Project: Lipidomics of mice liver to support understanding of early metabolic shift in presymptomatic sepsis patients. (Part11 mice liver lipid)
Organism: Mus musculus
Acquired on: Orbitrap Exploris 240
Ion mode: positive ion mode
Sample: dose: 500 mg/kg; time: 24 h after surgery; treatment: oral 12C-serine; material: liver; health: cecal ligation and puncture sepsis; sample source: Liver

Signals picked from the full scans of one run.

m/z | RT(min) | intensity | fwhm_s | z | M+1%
362.298 | 3.44 | 1.7e6 | 4 | 2 | 50
723.588 | 3.62 | 1.7e6 | 5 | 1 | 48
532.391 | 3.68 | 1.1e7 | 4 | 1 | 36
504.360 | 3.68 | 4.2e6 | 4 | 1 | 31
459.302 | 3.68 | 3.9e6 | 4 | 1 | 31
476.329 | 3.68 | 3.9e6 | 4 | 1 | 30
518.376 | 3.68 | 1.6e6 | 4 | 1 | 35
540.426 | 3.72 | 8.7e6 | 4 | 1 | 33
702.213 | 3.73 | 2.5e7 | 3 | 1 | 64
730.245 | 3.73 | 2.1e6 | 5 | 1 | 66
801.552 | 4.49 | 3.4e6 | 5 | 1 | 54
822.482 | 4.49 | 3.4e6 | 5 | 1 | 54
829.584 | 4.49 | 2.1e6 | 5 | 1 | 63
554.442 | 4.59 | 1.4e6 | 5 | 1 | 38
828.553 | 4.73 | 1.9e6 | 6 | 1 | 52
776.232 | 4.74 | 1.7e7 | 5 | 1 | 76
726.530 | 4.79 | 3.2e6 | 5 | 1 | 51
670.468 | 4.79 | 2.8e6 | 5 | 1 | 44
754.538 | 4.98 | 2.9e6 | 8 | 1 | 47
568.457 | 5.01 | 3.7e6 | 5 | 1 | 36
804.554 | 5.05 | 4.4e6 | 7 | 1 | 51
778.538 | 5.16 | 1.6e6 | 7 | 1 | 47
780.553 | 5.25 | 5.0e7 | 6 | 1 | 50
802.535 | 5.25 | 1.7e6 | 5 | 1 | 44
808.512 | 5.34 | 4.9e6 | 6 | 1 | 47
804.553 | 5.35 | 2.2e7 | 7 | 1 | 51
854.569 | 5.36 | 5.6e6 | 7 | 1 | 57
762.507 | 5.38 | 1.6e6 | 6 | 1 | 46
876.560 | 5.51 | 9.0e6 | 6 | 1 | 52
859.533 | 5.51 | 2.3e6 | 6 | 1 | 53
881.515 | 5.51 | 1.7e6 | 6 | 1 | 54
599.504 | 5.52 | 1.7e6 | 6 | 1 | 44
754.538 | 5.52 | 1.6e6 | 7 | 1 | 52
738.507 | 5.61 | 6.8e6 | 7 | 1 | 47
830.569 | 5.67 | 7.3e7 | 7 | 1 | 52
902.575 | 5.69 | 7.6e6 | 6 | 1 | 54
852.555 | 5.69 | 5.2e6 | 7 | 1 | 52
784.514 | 5.69 | 3.4e6 | 7 | 1 | 46
202.078 | 5.69 | 2.0e6 | 7 | - | -
885.549 | 5.69 | 1.7e6 | 6 | 1 | 49
762.507 | 5.70 | 8.4e6 | 6 | 1 | 46
780.554 | 5.71 | 2.5e7 | 6 | 1 | 47
730.538 | 5.73 | 1.2e7 | 7 | 1 | 46
804.553 | 5.76 | 4.3e6 | 8 | 1 | 50
878.575 | 5.90 | 2.4e6 | 7 | 1 | 49
792.553 | 5.92 | 3.3e6 | 6 | 1 | 51
778.536 | 5.95 | 8.6e6 | 6 | 1 | 50
794.510 | 5.95 | 2.3e6 | 6 | 1 | 37
756.553 | 5.96 | 1.8e8 | 7 | 1 | 46
840.507 | 5.96 | 1.3e6 | 6 | 1 | 43
806.569 | 6.06 | 8.0e7 | 7 | 1 | 51
788.522 | 6.06 | 1.2e7 | 7 | 1 | 48
856.585 | 6.06 | 1.5e6 | 9 | 1 | 58
780.554 | 6.07 | 3.3e7 | 7 | 1 | 48
828.551 | 6.07 | 4.5e6 | 7 | 1 | 48
202.078 | 6.07 | 3.1e6 | 14 | - | -
802.536 | 6.08 | 1.9e6 | 6 | 1 | 53
818.569 | 6.09 | 1.9e6 | 8 | 1 | 59
738.507 | 6.11 | 6.8e6 | 7 | 1 | 46
850.251 | 6.13 | 1.1e7 | 6 | 1 | 80
832.585 | 6.15 | 2.1e6 | 8 | 1 | 53
778.536 | 6.30 | 1.6e6 | 7 | 1 | 49
782.569 | 6.31 | 3.3e8 | 7 | 1 | 49
804.551 | 6.31 | 1.9e7 | 7 | 1 | 47
872.539 | 6.31 | 1.4e6 | 6 | 1 | 55
866.523 | 6.31 | 1.3e6 | 9 | 1 | 52
202.078 | 6.32 | 5.4e6 | 7 | 1 | 12
768.554 | 6.32 | 3.8e6 | 7 | 1 | 45
820.525 | 6.33 | 4.2e6 | 7 | 1 | 61
698.499 | 6.33 | 2.7e6 | 6 | 1 | 46
754.561 | 6.33 | 2.1e6 | 6 | 1 | 55
714.507 | 6.39 | 1.2e7 | 7 | 1 | 40
702.214 | 6.54 | 1.5e6 | 7 | 1 | 64
738.507 | 6.58 | 5.2e6 | 10 | 1 | 48
778.535 | 6.58 | 2.6e6 | 7 | 1 | 38
759.589 | 6.58 | 1.9e6 | 5 | 1 | 62
756.554 | 6.60 | 9.6e7 | 7 | 1 | 46
794.569 | 6.60 | 4.0e6 | 7 | 1 | 48
776.522 | 6.60 | 2.3e6 | 7 | 1 | 48
766.530 | 6.60 | 2.2e6 | 14 | 1 | 32
790.537 | 6.62 | 4.4e6 | 5 | 1 | 51
744.554 | 6.63 | 3.6e7 | 7 | 1 | 47
764.522 | 6.63 | 1.3e7 | 14 | 1 | 47
369.352 | 6.63 | 5.1e6 | 9 | 1 | 32
768.553 | 6.64 | 1.3e6 | 8 | 1 | 49
703.575 | 6.69 | 8.5e7 | 9 | 1 | 44
725.557 | 6.71 | 4.7e6 | 4 | 1 | 41
830.557 | 6.72 | 6.2e6 | 12 | - | -
828.551 | 6.73 | 4.0e7 | 12 | - | -
844.525 | 6.73 | 9.9e6 | 11 | - | -
846.530 | 6.73 | 2.4e6 | 11 | - | -
714.506 | 6.74 | 7.6e6 | 11 | 1 | 45
806.414 | 6.74 | 2.4e6 | 9 | - | -
896.538 | 6.74 | 1.6e6 | 13 | - | -
1229.827 | 6.74 | 1.4e6 | 9 | - | -
1228.323 | 6.75 | 2.4e6 | 7 | 1 | 97
1231.333 | 6.75 | 2.2e6 | 6 | 2 | 119
227.449 | 6.75 | 1.5e6 | 4 | - | -
845.528 | 6.76 | 5.7e6 | 10 | - | -
928.591 | 6.76 | 1.5e6 | 8 | - | -
423.264 | 6.76 | 1.3e6 | 9 | - | -
806.569 | 6.77 | 2.0e9 | 8 | 1 | 50
202.078 | 6.77 | 2.5e7 | 6 | 1 | 13
1220.339 | 6.77 | 3.5e6 | 7 | 2 | 94
201.646 | 6.77 | 2.9e6 | 7 | - | -
762.504 | 6.77 | 2.0e6 | 9 | - | -
740.522 | 6.78 | 6.7e7 | 7 | 1 | 41
203.086 | 6.78 | 5.7e6 | 5 | - | -
1228.826 | 6.78 | 2.7e6 | 8 | 2 | 85
1270.322 | 6.78 | 1.3e6 | 8 | - | -
829.554 | 6.79 | 2.1e7 | 12 | - | -
825.543 | 6.79 | 4.1e6 | 8 | 2 | 109
1221.344 | 6.79 | 3.6e6 | 7 | 2 | 84
817.559 | 6.79 | 2.9e6 | 7 | 2 | 88
422.762 | 6.79 | 2.3e6 | 9 | - | -
201.639 | 6.79 | 1.5e6 | 8 | - | -
743.531 | 6.80 | 1.8e6 | 8 | - | -
831.562 | 6.80 | 1.6e6 | 12 | - | -
1254.328 | 6.80 | 1.3e6 | 5 | 2 | 164
829.054 | 6.81 | 3.0e6 | 5 | - | -
890.523 | 6.81 | 2.6e6 | 12 | - | -
770.569 | 6.83 | 1.4e7 | 9 | 1 | 48
1195.800 | 6.83 | 1.3e6 | 5 | - | -
706.539 | 6.85 | 4.8e6 | 8 | 1 | 40
738.647 | 6.97 | 4.6e6 | 8 | 1 | 46
832.585 | 6.98 | 1.4e8 | 9 | 1 | 52
854.567 | 6.98 | 6.8e6 | 9 | 1 | 57
870.541 | 6.98 | 2.0e6 | 9 | 1 | 50
836.544 | 7.00 | 1.2e7 | 7 | 1 | 50
754.536 | 7.19 | 3.8e6 | 5 | 1 | 42
792.553 | 7.19 | 2.6e6 | 6 | - | -
732.554 | 7.20 | 7.3e7 | 9 | 1 | 46
909.545 | 7.21 | 3.2e6 | 7 | 1 | 40
536.165 | 7.23 | 2.2e6 | 7 | - | -
925.513 | 7.23 | 1.9e6 | 5 | - | -
904.591 | 7.25 | 6.7e7 | 7 | 1 | 54
627.535 | 7.25 | 1.2e7 | 7 | 1 | 48
887.564 | 7.26 | 1.8e7 | 7 | 1 | 50
933.625 | 7.26 | 1.4e6 | 5 | - | -
203.081 | 7.27 | 3.2e6 | 8 | - | -
930.608 | 7.27 | 2.8e6 | 8 | - | -
623.502 | 7.27 | 2.7e6 | 7 | - | -
740.523 | 7.27 | 2.2e6 | 8 | - | -
932.621 | 7.27 | 1.4e6 | 7 | - | -
782.569 | 7.28 | 2.1e9 | 8 | 1 | 50
858.599 | 7.28 | 7.6e6 | 8 | 1 | 54
837.609 | 7.28 | 2.3e6 | 8 | 1 | 66
624.508 | 7.28 | 1.8e6 | 7 | - | -
410.761 | 7.28 | 1.7e6 | 8 | - | -
764.522 | 7.30 | 4.5e8 | 7 | 1 | 49
802.474 | 7.30 | 2.2e6 | 10 | - | -
794.059 | 7.30 | 2.0e6 | 10 | 2 | 92
801.545 | 7.30 | 1.4e6 | 9 | 2 | 115
202.078 | 7.31 | 3.0e7 | 8 | - | -
203.086 | 7.31 | 5.8e6 | 8 | - | -
822.528 | 7.32 | 2.1e6 | 13 | - | -
1183.801 | 7.32 | 2.1e6 | 10 | - | -
786.504 | 7.33 | 6.5e6 | 12 | 1 | 44
792.519 | 7.33 | 2.2e6 | 8 | 2 | 117
728.523 | 7.34 | 1.7e6 | 5 | - | -
804.551 | 7.35 | 2.7e7 | 14 | 1 | 47
820.524 | 7.35 | 8.1e6 | 13 | 1 | 45
808.505 | 7.44 | 1.4e6 | 6 | 1 | 54
830.567 | 7.46 | 1.3e7 | 8 | 1 | 53
846.541 | 7.46 | 4.1e6 | 7 | 1 | 60
808.585 | 7.48 | 2.9e8 | 11 | 1 | 52
705.591 | 7.48 | 3.8e6 | 8 | 1 | 49
820.584 | 7.49 | 6.6e6 | 8 | 1 | 54
766.561 | 7.49 | 1.8e6 | 5 | - | -
767.562 | 7.49 | 1.4e6 | 4 | - | -
863.564 | 7.50 | 1.6e6 | 4 | - | -
790.538 | 7.51 | 9.4e7 | 8 | 1 | 50
880.590 | 7.51 | 4.7e6 | 7 | 1 | 45
812.544 | 7.52 | 1.7e7 | 8 | 1 | 52
202.078 | 7.55 | 4.0e7 | 10 | - | -
203.086 | 7.55 | 7.0e6 | 10 | - | -
759.480 | 7.57 | 1.2e7 | 10 | 1 | 29
1156.828 | 7.57 | 5.8e6 | 10 | 1 | 48
769.557 | 7.57 | 4.7e6 | 12 | - | -
778.546 | 7.57 | 2.8e6 | 11 | - | -
1148.338 | 7.58 | 5.1e6 | 10 | - | -
227.451 | 7.58 | 2.5e6 | 8 | - | -
1284.261 | 7.58 | 1.8e6 | 4 | - | -
758.569 | 7.59 | 4.1e9 | 9 | 1 | 46
790.578 | 7.59 | 2.2e6 | 5 | - | -
1148.842 | 7.61 | 9.4e6 | 8 | 2 | 78
770.061 | 7.61 | 5.6e6 | 10 | 2 | 51
203.081 | 7.61 | 3.4e6 | 10 | - | -
1159.832 | 7.62 | 4.2e6 | 5 | - | -
832.587 | 7.62 | 3.2e6 | 4 | - | -
777.541 | 7.63 | 7.4e6 | 10 | 2 | 98
1156.323 | 7.63 | 6.6e6 | 6 | 1 | 60
811.539 | 7.63 | 2.2e6 | 5 | 2 | 99
797.529 | 7.64 | 4.7e6 | 17 | 1 | 42
398.762 | 7.64 | 3.5e6 | 8 | - | -
781.055 | 7.64 | 2.7e6 | 6 | - | -
1160.337 | 7.65 | 2.0e6 | 5 | - | -
842.522 | 7.66 | 3.5e6 | 13 | - | -
780.551 | 7.68 | 4.3e7 | 16 | 1 | 55
796.525 | 7.68 | 9.5e6 | 16 | - | -
